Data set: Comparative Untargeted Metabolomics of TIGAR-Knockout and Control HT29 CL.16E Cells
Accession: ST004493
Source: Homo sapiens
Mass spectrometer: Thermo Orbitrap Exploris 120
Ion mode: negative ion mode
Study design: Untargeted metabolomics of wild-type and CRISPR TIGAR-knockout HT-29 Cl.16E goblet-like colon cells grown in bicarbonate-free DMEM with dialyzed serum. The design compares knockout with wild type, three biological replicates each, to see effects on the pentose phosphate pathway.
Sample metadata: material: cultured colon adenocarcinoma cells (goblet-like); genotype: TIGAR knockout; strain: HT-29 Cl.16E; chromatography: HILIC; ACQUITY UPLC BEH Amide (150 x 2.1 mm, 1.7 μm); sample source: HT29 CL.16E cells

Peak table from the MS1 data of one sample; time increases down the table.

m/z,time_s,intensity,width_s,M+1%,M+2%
172.9579,439,2.8e6,7,-,-
116.9286,439,6.3e5,12,-,-
196.9943,439,2.0e6,3,4,9
178.9837,439,6.6e5,2,-,-
221.0307,439,1.2e6,9,-,-
194.9058,439,7.3e5,8,-,-
154.9474,440,3.1e6,5,-,-
112.9611,440,1.6e6,2,-,-
72.9697,440,1.3e6,1,-,-
78.9590,440,1.6e6,3,-,-
89.0428,440,5.9e5,6,-,-
95.9802,441,1.3e6,2,-,-
96.9774,441,8.7e5,2,-,-
72.9697,441,1.6e6,12,-,-
112.9611,442,1.6e6,3,3,-
95.9802,442,1.2e6,7,-,-
134.0472,443,5.6e5,15,-,-
154.9474,443,2.7e6,9,-,-
138.9415,443,7.9e5,11,-,-
116.9596,444,2.4e6,2,-,-
78.9590,444,1.6e6,9,-,-
154.0622,445,2.1e6,3,-,-
204.9132,445,1.4e6,1,-,-
156.9520,445,6.2e5,2,-,-
154.9158,446,9.9e5,2,-,-
95.9857,446,2.4e6,3,-,-
197.0932,446,4.6e5,4,-,-
112.9611,447,1.7e6,20,-,-
276.8537,447,1.6e6,6,-,-
398.7914,447,7.8e5,5,-,-
342.8248,447,1.8e6,6,4,-
464.7634,447,7.4e5,5,-,-
89.0428,447,5.6e5,2,-,-
140.9781,447,1.8e6,1,-,-
172.9579,447,1.8e6,14,-,-
156.9520,447,1.2e6,2,-,-
504.7560,448,5.7e5,5,-,-
450.7872,448,4.7e5,8,-,-
222.8853,448,9.1e5,8,-,-
382.8174,449,1.6e6,7,-,-
179.0561,449,5.1e5,23,-,-
178.9340,449,3.2e6,2,-,-
164.9550,449,3.1e6,33,-,-
570.7280,449,4.7e5,6,-,-
96.9696,449,1.1e6,7,-,-
285.8750,449,7.6e5,8,-,-
448.7894,449,1.8e6,7,7,-
260.8797,450,4.5e6,9,4,-
488.7820,450,1.3e6,7,-,-
198.0327,450,8.4e5,23,-,-
140.9781,450,6.0e6,3,-,-
391.8386,450,8.4e5,8,-,-
325.8675,450,7.8e5,8,-,-
164.9549,451,2.6e6,2,-,-
326.8516,451,4.9e6,9,5,17
134.9731,451,7.3e5,3,-,-
138.9415,451,4.8e6,11,-,-
554.7541,451,1.2e6,8,-,-
206.9114,451,1.0e6,10,-,-
262.8780,451,6.6e5,9,-,-
156.9521,451,1.9e6,7,-,-
202.0788,451,1.8e6,4,-,-
368.8416,451,7.9e5,6,-,-
431.8314,452,9.2e5,8,-,-
371.8461,452,6.6e5,7,-,-
497.8033,452,7.5e5,7,-,-
700.7107,452,4.9e5,6,-,-
366.8434,452,5.3e6,8,5,3
178.9340,452,4.8e6,5,-,-
284.8983,452,2.5e6,9,-,-
116.9596,452,1.3e6,4,-,-
594.7466,452,1.0e6,6,-,-
434.8131,452,8.0e5,8,-,-
472.8081,453,3.8e6,7,-,-
538.7800,453,3.2e6,7,6,-
660.7183,453,1.1e6,6,-,-
766.6825,453,8.3e5,6,-,-
477.8106,453,6.2e5,6,-,-
474.8066,453,5.7e5,6,-,-
591.7621,453,5.5e5,6,-,-
222.9238,453,4.9e5,9,-,-
183.9675,453,1.4e6,23,-,-
246.9041,453,1.2e6,10,-,-
537.7960,453,4.8e5,6,-,-
164.9549,453,2.6e6,2,-,-
424.8284,453,1.5e6,6,-,-
872.6466,453,9.4e5,6,-,-
978.6106,453,5.9e5,6,-,-
312.8933,453,5.4e5,10,-,-
611.7584,453,5.2e5,5,-,-
644.7443,454,2.7e6,6,14,14
578.7727,454,2.3e6,7,-,-
656.7536,454,1.2e6,6,34,-
697.7263,454,6.7e5,6,-,-
664.7408,454,6.3e5,6,-,-
603.7709,454,8.9e5,5,-,-
717.7225,454,5.8e5,6,-,-
705.7132,454,4.9e5,2,-,-
540.7778,454,4.9e5,6,-,-
684.7369,454,1.0e6,6,-,-
